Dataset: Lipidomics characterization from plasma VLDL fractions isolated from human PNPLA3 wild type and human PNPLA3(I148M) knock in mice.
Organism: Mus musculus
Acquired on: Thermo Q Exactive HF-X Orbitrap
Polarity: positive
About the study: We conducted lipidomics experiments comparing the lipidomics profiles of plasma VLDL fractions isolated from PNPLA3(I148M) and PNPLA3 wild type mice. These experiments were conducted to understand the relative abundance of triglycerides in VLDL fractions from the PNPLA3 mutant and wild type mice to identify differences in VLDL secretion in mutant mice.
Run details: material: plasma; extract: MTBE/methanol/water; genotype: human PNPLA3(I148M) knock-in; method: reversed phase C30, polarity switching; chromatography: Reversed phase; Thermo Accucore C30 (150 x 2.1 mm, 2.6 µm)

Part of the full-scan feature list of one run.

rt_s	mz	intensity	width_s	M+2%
1298	213.171	1.7e5	16	-
1298	997.814	1.6e5	3	-
1298	252.181	1.6e5	13	-
1298	420.332	1.5e5	4	-
1298	230.175	1.3e5	19	-
1298	701.583	1.3e5	5	-
1299	210.160	2.0e5	68	-
1299	331.209	1.9e5	26	-
1299	694.690	1.7e5	11	-
1299	329.005	1.6e5	17	-
1300	319.172	3.9e5	253	-
1300	289.162	2.4e5	89	-
1300	222.171	1.9e5	9	-
1300	1021.098	1.9e5	8	-
1300	212.176	1.8e5	37	-
1300	343.246	1.5e5	28	-
1300	549.482	1.4e5	12	-
1300	241.070	1.3e5	9	-
1301	933.789	2.2e5	5	-
1301	214.180	1.7e5	19	-
1301	999.872	1.6e5	4	-
1301	212.140	1.6e5	9	-
1302	297.167	2.0e5	10	-
1302	291.254	2.0e5	29	-
1302	618.638	1.9e5	7	-
1302	254.161	1.6e5	16	-
1302	496.385	1.5e5	19	-
1303	265.127	2.3e5	74	-
1303	373.183	1.6e5	12	-
1303	240.108	1.6e5	11	-
1303	295.151	1.5e5	10	-
1303	615.488	1.5e5	9	-
1303	329.157	1.4e5	11	-
1303	273.192	1.4e5	11	-
1303	746.759	1.4e5	8	-
1303	228.146	1.3e5	9	-
1303	240.145	1.4e5	5	-
1303	327.300	1.4e5	7	-
1304	440.314	1.6e5	13	-
1304	518.260	1.5e5	17	-
